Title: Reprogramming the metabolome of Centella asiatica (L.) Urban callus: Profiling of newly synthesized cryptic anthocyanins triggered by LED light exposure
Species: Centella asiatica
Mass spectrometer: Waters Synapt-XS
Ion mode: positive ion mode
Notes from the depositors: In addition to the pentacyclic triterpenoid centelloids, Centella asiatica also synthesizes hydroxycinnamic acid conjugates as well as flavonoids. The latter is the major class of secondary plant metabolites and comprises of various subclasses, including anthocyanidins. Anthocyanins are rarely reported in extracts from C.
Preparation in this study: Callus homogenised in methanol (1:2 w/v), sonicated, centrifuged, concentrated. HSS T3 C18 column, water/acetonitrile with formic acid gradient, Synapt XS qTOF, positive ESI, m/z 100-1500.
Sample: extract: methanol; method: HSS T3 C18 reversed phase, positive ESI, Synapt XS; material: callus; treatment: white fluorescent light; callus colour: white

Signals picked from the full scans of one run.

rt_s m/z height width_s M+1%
539 160.127 2.3e2 1 -
539 247.190 3.7e2 7 -
539 505.176 2.4e2 2 -
540 460.226 6.9e2 3 43
540 328.257 3.8e2 2 -
540 328.245 2.5e2 3 -
540 469.173 2.3e2 2 -
540 489.287 3.0e2 3 -
540 548.672 2.8e2 8 50
540 837.314 5.4e2 2 45
540 838.284 2.5e2 1 -
540 464.202 2.5e2 3 -
541 473.151 2.2e2 3 -
542 649.279 4.3e2 1 64
542 505.165 2.9e2 4 -
542 536.164 2.5e2 5 -
542 479.138 2.2e2 2 -
542 289.181 5.3e2 1 22
542 475.228 2.9e2 2 -
542 224.150 3.3e2 11 -
542 473.217 2.6e2 2 -
543 573.141 7.1e2 3 -
543 359.167 5.6e2 3 -
543 355.209 5.5e2 2 -
543 247.188 2.6e2 1 -
544 280.123 2.7e2 11 -
544 181.070 2.3e2 2 -
544 163.055 6.4e2 4 -
544 358.166 3.3e2 2 -
545 500.176 7.4e2 3 -
545 339.155 2.9e2 2 -
545 327.152 2.9e2 3 -
545 426.240 2.7e2 3 -
545 442.179 5.5e2 2 24
545 783.202 3.5e2 1 -
545 355.145 3.3e2 2 -
545 426.171 2.9e2 2 -
545 694.312 2.2e2 1 -
545 186.073 5.2e2 3 -
545 783.233 3.0e2 3 -
546 236.116 6.6e2 3 -
546 444.135 5.8e2 3 28
546 533.249 5.6e2 2 -
546 533.266 3.9e2 3 -
546 247.191 3.5e2 8 -
546 693.311 5.2e2 2 -
546 693.290 4.2e2 2 39
546 618.183 3.3e2 2 -
546 419.077 2.8e2 3 -
546 688.321 2.2e2 2 -
546 595.201 4.2e2 3 37
546 354.315 2.8e2 9 -
547 805.288 2.2e2 3 -
547 643.225 5.8e2 3 39
547 618.192 3.2e2 1 38
547 644.221 2.3e2 3 -
547 661.239 2.2e2 2 55
547 804.270 4.4e2 2 -
547 773.309 2.3e2 2 -
548 556.317 4.2e2 2 -
548 548.171 4.0e2 5 63
548 505.165 2.6e2 5 -
548 412.220 2.5e2 2 41
548 401.194 2.4e2 3 -
548 920.293 2.2e2 2 33
548 351.199 6.3e2 3 28
548 171.167 2.2e2 5 -
548 535.355 3.3e2 3 -
548 773.332 3.0e2 2 -
548 412.231 2.7e2 2 -
548 289.183 6.5e2 3 20
548 303.081 3.4e2 2 -
548 693.276 3.0e2 3 -
549 395.224 2.7e2 3 -
549 693.303 2.4e2 2 -
549 358.073 2.2e2 3 -
549 535.157 5.0e2 6 -
549 358.066 2.9e2 2 -
549 435.134 2.9e2 1 -
549 347.182 7.7e2 2 31
549 503.263 6.6e2 3 -
549 650.219 4.4e2 3 38
549 354.318 2.5e2 4 -
549 200.008 2.3e2 8 -
549 424.148 2.2e2 2 -
549 204.127 5.1e2 1 -
549 520.388 2.9e2 2 -
550 535.343 3.1e2 4 -
550 585.178 5.4e2 3 -
550 475.237 3.7e2 2 -
550 505.285 3.0e2 3 42
550 600.320 3.1e2 2 -
550 650.205 2.2e2 2 43
550 348.309 4.0e2 8 -
550 520.377 3.2e2 2 27
550 165.107 2.7e2 2 -
550 496.288 2.2e2 2 -
550 224.146 4.0e2 3 -
550 605.278 3.0e2 2 -
550 520.398 2.8e2 2 -
552 280.123 2.7e2 7 -
552 1033.351 4.2e2 2 33
552 187.144 2.2e2 11 -
552 337.124 7.1e2 4 -
552 625.212 4.5e2 3 -
552 224.150 3.2e2 4 -
552 355.135 4.3e2 5 -
552 679.227 3.8e2 4 -
552 402.177 3.2e2 2 -
552 247.188 3.2e2 2 -
552 655.235 2.8e2 1 32
552 520.191 2.7e2 4 -
552 1012.608 2.2e2 3 -
553 539.170 4.3e2 2 -
553 1033.369 2.6e2 3 60
553 655.219 2.3e2 2 -
553 521.181 2.6e2 3 -
553 398.268 2.9e2 3 -
554 669.301 4.4e2 1 -
554 319.111 2.8e2 2 -
554 304.084 2.3e2 2 -
554 625.191 2.3e2 2 -
554 692.283 3.5e2 3 -
554 1119.374 2.2e2 4 91
554 497.214 7.6e2 3 -
554 251.152 3.2e2 1 -
555 249.086 3.9e2 2 -
555 375.137 2.3e2 1 -
555 319.168 6.7e2 3 24
555 635.257 5.9e2 2 31
555 290.112 3.6e2 4 -
555 683.274 2.7e2 3 -
555 301.153 2.4e2 3 -
555 667.272 4.5e2 3 -
555 1205.394 3.6e2 2 -
555 290.118 3.3e2 2 -
555 1205.418 2.6e2 2 58
555 375.144 2.8e2 3 -
555 479.148 2.5e2 2 -
555 569.372 2.5e2 1 77
556 1205.368 3.8e2 2 61
556 387.181 2.4e2 2 -
556 625.191 3.6e2 2 -
556 923.279 3.0e2 1 -
556 464.334 2.4e2 3 -
556 418.200 3.2e2 3 30
556 625.167 3.2e2 2 -
556 923.314 4.8e2 3 47
556 387.264 3.3e2 1 -
556 620.216 2.2e2 3 51
556 280.120 2.2e2 3 -
557 737.248 3.4e2 3 -
557 424.258 2.4e2 2 -
557 429.213 4.0e2 2 -
557 219.123 2.2e2 1 -
557 548.180 2.9e2 2 -
558 247.162 2.4e2 2 -
558 388.196 3.0e2 2 -
559 585.192 3.1e2 5 -
559 555.162 2.2e2 4 -
559 535.160 5.6e2 13 -
559 509.219 3.0e2 2 -
560 481.314 2.4e2 1 -
560 605.276 2.3e2 2 -
560 605.287 2.2e2 2 -
561 600.320 3.0e2 2 46
561 387.145 2.7e2 3 -
561 890.262 4.4e2 3 -
561 551.165 2.9e2 3 -
561 502.274 2.5e2 2 -
561 401.196 2.3e2 2 36
561 693.273 2.3e2 3 47
561 539.336 2.6e2 2 -
561 401.189 2.6e2 3 -
561 589.255 2.4e2 1 -
561 548.171 5.3e2 5 -
562 659.260 7.9e2 3 -
562 551.159 5.7e2 3 27
562 654.298 5.6e2 2 -
562 654.313 5.1e2 3 36
562 704.217 2.6e2 2 -
562 371.242 2.5e2 2 -
562 603.180 2.5e2 2 -
562 704.190 3.3e2 2 38
562 665.264 3.0e2 4 -
562 538.187 2.3e2 2 -
562 525.237 3.0e2 3 -
562 525.218 2.8e2 2 -
562 289.177 2.3e2 2 -
563 354.319 3.2e2 5 -
563 181.103 6.2e2 2 -
563 429.179 3.6e2 3 -
563 548.686 3.0e2 2 -
563 359.168 2.4e2 3 -
563 547.198 2.3e2 2 -
563 559.239 3.3e2 2 -
563 505.166 3.3e2 8 44
563 280.123 2.6e2 12 -
564 340.257 5.7e2 3 20
564 624.281 2.6e2 3 -
